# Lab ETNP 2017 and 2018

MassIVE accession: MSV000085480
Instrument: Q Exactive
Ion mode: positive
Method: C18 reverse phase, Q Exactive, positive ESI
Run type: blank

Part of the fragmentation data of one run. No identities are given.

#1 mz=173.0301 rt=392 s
MAIN PEAKS [above 10% of base peak]:
99.0033 / 122.0193 / 132.0036 / 150.0143
OTHER PEAKS [below 10%]:
97.0078 / 100.1121 / 104.0087 / 128.1437 / 145.0352 / 173.0302

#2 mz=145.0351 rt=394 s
MAIN PEAKS [above 10% of base peak]:
81.0145 / 97.0077 / 100.1121 / 122.0193
OTHER PEAKS [below 10%]:
78.9972 / 90.0197 / 104.0086 / 121.9662 / 145.0353

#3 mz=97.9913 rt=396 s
MAIN PEAKS [above 10% of base peak]:
79.0545

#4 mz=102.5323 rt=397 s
MAIN PEAKS [above 10% of base peak]:
79.0181 / 88.0232
OTHER PEAKS [below 10%]:
80.0160 / 91.0280 / 97.0285

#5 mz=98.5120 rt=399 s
MAIN PEAKS [above 10% of base peak]:
79.0545

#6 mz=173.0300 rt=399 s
MAIN PEAKS [above 10% of base peak]:
99.0033 / 122.0192 / 132.0035 / 150.0142
OTHER PEAKS [below 10%]:
80.9928 / 97.0076 / 100.1120 / 104.0087 / 128.1432 / 145.0352 / 173.0301

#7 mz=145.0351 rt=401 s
MAIN PEAKS [above 10% of base peak]:
81.0145 / 90.0196 / 97.0076 / 100.1121 / 122.0192
OTHER PEAKS [below 10%]:
78.9972 / 104.0086 / 121.9662 / 145.0352

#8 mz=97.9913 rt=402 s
MAIN PEAKS [above 10% of base peak]:
81.0700

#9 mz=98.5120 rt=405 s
MAIN PEAKS [above 10% of base peak]:
82.8808

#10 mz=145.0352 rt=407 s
MAIN PEAKS [above 10% of base peak]:
81.0145 / 97.0077 / 100.1121 / 122.0193
OTHER PEAKS [below 10%]:
78.9972 / 90.0196 / 104.0087 / 121.9663 / 145.0353

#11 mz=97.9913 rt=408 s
MAIN PEAKS [above 10% of base peak]:
77.0518 / 93.0931

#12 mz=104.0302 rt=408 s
MAIN PEAKS [above 10% of base peak]:
81.0145 / 90.0196
OTHER PEAKS [below 10%]:
99.0250 / 102.0224

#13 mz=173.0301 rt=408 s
MAIN PEAKS [above 10% of base peak]:
99.0033 / 122.0193 / 132.0035 / 150.0142
OTHER PEAKS [below 10%]:
97.0076 / 100.1120 / 128.1431 / 145.0354 / 173.0301

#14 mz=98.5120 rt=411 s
MAIN PEAKS [above 10% of base peak]:
79.0542

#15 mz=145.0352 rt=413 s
MAIN PEAKS [above 10% of base peak]:
81.0145 / 97.0077 / 100.1121 / 122.0193
OTHER PEAKS [below 10%]:
78.9974 / 90.0197 / 104.0086 / 121.9663 / 145.0352

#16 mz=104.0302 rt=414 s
MAIN PEAKS [above 10% of base peak]:
81.0145 / 90.0197
OTHER PEAKS [below 10%]:
75.9923 / 78.9686 / 99.0251

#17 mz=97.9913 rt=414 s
MAIN PEAKS [above 10% of base peak]:
85.5199

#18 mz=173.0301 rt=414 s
MAIN PEAKS [above 10% of base peak]:
99.0034 / 122.0193 / 132.0037 / 150.0143
OTHER PEAKS [below 10%]:
97.0077 / 100.1121 / 104.0086 / 128.1434 / 145.0351 / 173.0302

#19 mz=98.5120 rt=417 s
MAIN PEAKS [above 10% of base peak]:
98.0605 / 98.0714 / 98.0966 / 98.9842

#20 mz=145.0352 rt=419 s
MAIN PEAKS [above 10% of base peak]:
81.0145 / 97.0077 / 100.1121 / 122.0193
OTHER PEAKS [below 10%]:
78.9972 / 90.0197 / 104.0085 / 121.9663 / 145.0352

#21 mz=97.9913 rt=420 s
MAIN PEAKS [above 10% of base peak]:
78.0226

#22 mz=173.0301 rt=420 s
MAIN PEAKS [above 10% of base peak]:
99.0033 / 122.0193 / 132.0036 / 150.0143
OTHER PEAKS [below 10%]:
97.0077 / 100.1121 / 104.0088 / 128.1434 / 145.0352 / 173.0303

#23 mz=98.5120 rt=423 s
MAIN PEAKS [above 10% of base peak]:
83.0837 / 87.0044

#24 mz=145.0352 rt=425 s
MAIN PEAKS [above 10% of base peak]:
81.0145 / 97.0076 / 100.1121 / 122.0193
OTHER PEAKS [below 10%]:
78.9972 / 90.0197 / 104.0085 / 120.0237 / 121.9662 / 145.0353

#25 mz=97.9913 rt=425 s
MAIN PEAKS [above 10% of base peak]:
79.0547

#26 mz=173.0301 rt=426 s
MAIN PEAKS [above 10% of base peak]:
99.0033 / 122.0193 / 132.0036 / 150.0142
OTHER PEAKS [below 10%]:
97.0077 / 100.1120 / 104.0088 / 128.1432 / 145.0356 / 173.0303

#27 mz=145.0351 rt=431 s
MAIN PEAKS [above 10% of base peak]:
81.0145 / 90.0197 / 97.0077 / 100.1121 / 122.0193
OTHER PEAKS [below 10%]:
78.9973 / 104.0085 / 120.0233 / 121.9662 / 145.0353

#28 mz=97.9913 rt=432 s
MAIN PEAKS [above 10% of base peak]:
84.9856 / 85.9930

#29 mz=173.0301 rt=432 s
MAIN PEAKS [above 10% of base peak]:
99.0033 / 122.0192 / 132.0036 / 150.0142
OTHER PEAKS [below 10%]:
97.0076 / 100.1121 / 104.0086 / 128.1433 / 145.0355 / 173.0303

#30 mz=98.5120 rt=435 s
MAIN PEAKS [above 10% of base peak]:
98.0602 / 98.0713 / 98.0964 / 98.9840

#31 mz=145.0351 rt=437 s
MAIN PEAKS [above 10% of base peak]:
81.0145 / 97.0077 / 100.1121 / 122.0193
OTHER PEAKS [below 10%]:
78.9973 / 90.0197 / 104.0085 / 120.0238 / 121.9663 / 145.0353

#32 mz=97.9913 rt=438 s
MAIN PEAKS [above 10% of base peak]:
80.0253 / 81.0703 / 86.0574

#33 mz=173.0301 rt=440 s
MAIN PEAKS [above 10% of base peak]:
99.0033 / 122.0193 / 132.0036 / 150.0143
OTHER PEAKS [below 10%]:
80.9930 / 97.0078 / 100.1121 / 104.0088 / 128.1432 / 145.0352 / 173.0303

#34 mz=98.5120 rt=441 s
MAIN PEAKS [above 10% of base peak]:
81.0703

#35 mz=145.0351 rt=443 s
MAIN PEAKS [above 10% of base peak]:
81.0145 / 90.0196 / 97.0077 / 100.1121 / 122.0193
OTHER PEAKS [below 10%]:
78.9972 / 104.0088 / 120.0238 / 121.9662 / 145.0352

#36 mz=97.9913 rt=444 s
MAIN PEAKS [above 10% of base peak]:
76.5125

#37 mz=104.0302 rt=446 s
MAIN PEAKS [above 10% of base peak]:
81.0145 / 90.0197
OTHER PEAKS [below 10%]:
78.9686

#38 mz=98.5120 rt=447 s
MAIN PEAKS [above 10% of base peak]:
88.0965

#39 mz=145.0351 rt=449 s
MAIN PEAKS [above 10% of base peak]:
81.0145 / 90.0196 / 97.0077 / 100.1121 / 122.0193
OTHER PEAKS [below 10%]:
78.9972 / 104.0086 / 121.9662 / 145.0352

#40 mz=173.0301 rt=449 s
MAIN PEAKS [above 10% of base peak]:
99.0033 / 122.0192 / 132.0036 / 150.0142
OTHER PEAKS [below 10%]:
97.0078 / 100.1120 / 104.0088 / 128.1433 / 145.0354 / 173.0300

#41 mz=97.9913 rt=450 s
MAIN PEAKS [above 10% of base peak]:
80.0497 / 93.9839

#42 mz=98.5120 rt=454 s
MAIN PEAKS [above 10% of base peak]:
81.0702 / 87.0040

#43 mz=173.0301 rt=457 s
MAIN PEAKS [above 10% of base peak]:
99.0033 / 122.0193 / 132.0035 / 150.0143
OTHER PEAKS [below 10%]:
97.0078 / 100.1121 / 104.0089 / 128.1432 / 145.0352 / 173.0302

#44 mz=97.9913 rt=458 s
MAIN PEAKS [above 10% of base peak]:
81.0703

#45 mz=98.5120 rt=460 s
MAIN PEAKS [above 10% of base peak]:
98.0605 / 98.0713 / 98.0964 / 98.9844

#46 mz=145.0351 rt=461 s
MAIN PEAKS [above 10% of base peak]:
81.0145 / 97.0076 / 100.1121 / 122.0193
OTHER PEAKS [below 10%]:
78.9971 / 90.0196 / 104.0087 / 120.0237 / 121.9662 / 145.0353

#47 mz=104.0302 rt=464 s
MAIN PEAKS [above 10% of base peak]:
81.0145 / 90.0197
OTHER PEAKS [below 10%]:
78.9687 / 91.0373 / 97.9821

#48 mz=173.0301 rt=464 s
MAIN PEAKS [above 10% of base peak]:
99.0033 / 122.0193 / 132.0036 / 150.0143
OTHER PEAKS [below 10%]:
97.0077 / 100.1119 / 128.1434 / 145.0353 / 173.0304

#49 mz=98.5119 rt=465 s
MAIN PEAKS [above 10% of base peak]:
98.0606 / 98.0713
OTHER PEAKS [below 10%]:
98.0962 / 98.9840

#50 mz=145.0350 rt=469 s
MAIN PEAKS [above 10% of base peak]:
81.0144 / 97.0076 / 100.1120 / 122.0192
OTHER PEAKS [below 10%]:
78.9972 / 90.0196 / 104.0085 / 121.9661 / 145.0352

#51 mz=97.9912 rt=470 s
MAIN PEAKS [above 10% of base peak]:
98.0605 / 98.0713 / 98.0962
OTHER PEAKS [below 10%]:
96.9784

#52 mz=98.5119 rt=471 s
MAIN PEAKS [above 10% of base peak]:
80.8910

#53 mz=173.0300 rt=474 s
MAIN PEAKS [above 10% of base peak]:
99.0032 / 122.0192 / 132.0035 / 150.0141
OTHER PEAKS [below 10%]:
80.9928 / 97.0077 / 100.1119 / 104.0082 / 128.1430 / 145.0352 / 173.0303

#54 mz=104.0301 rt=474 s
MAIN PEAKS [above 10% of base peak]:
81.0145 / 90.0196
OTHER PEAKS [below 10%]:
96.0202 / 99.0250

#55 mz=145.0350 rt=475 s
MAIN PEAKS [above 10% of base peak]:
81.0144 / 97.0076 / 100.1120 / 122.0192
OTHER PEAKS [below 10%]:
78.9972 / 90.0196 / 104.0085 / 121.9662 / 145.0352

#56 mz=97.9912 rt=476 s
MAIN PEAKS [above 10% of base peak]:
81.0700

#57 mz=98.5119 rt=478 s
MAIN PEAKS [above 10% of base peak]:
98.0611 / 98.0713
OTHER PEAKS [below 10%]:
98.0964 / 98.9839

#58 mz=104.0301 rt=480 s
MAIN PEAKS [above 10% of base peak]:
81.0144 / 90.0195
OTHER PEAKS [below 10%]:
99.0251

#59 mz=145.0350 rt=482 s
MAIN PEAKS [above 10% of base peak]:
81.0144 / 90.0196 / 97.0076 / 100.1121 / 122.0192
OTHER PEAKS [below 10%]:
78.9972 / 104.0087 / 120.0235 / 121.9662 / 145.0353

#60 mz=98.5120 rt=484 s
MAIN PEAKS [above 10% of base peak]:
82.8894

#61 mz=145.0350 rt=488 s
MAIN PEAKS [above 10% of base peak]:
81.0144 / 90.0196 / 97.0076 / 100.1121 / 122.0192
OTHER PEAKS [below 10%]:
78.9973 / 104.0085 / 120.0237 / 121.9662 / 145.0351

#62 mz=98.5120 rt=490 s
MAIN PEAKS [above 10% of base peak]:
81.0702 / 90.9128

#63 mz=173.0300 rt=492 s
MAIN PEAKS [above 10% of base peak]:
99.0033 / 122.0192 / 132.0036 / 150.0142
OTHER PEAKS [below 10%]:
97.0076 / 100.1119 / 104.0087 / 128.1435 / 145.0352 / 173.0302
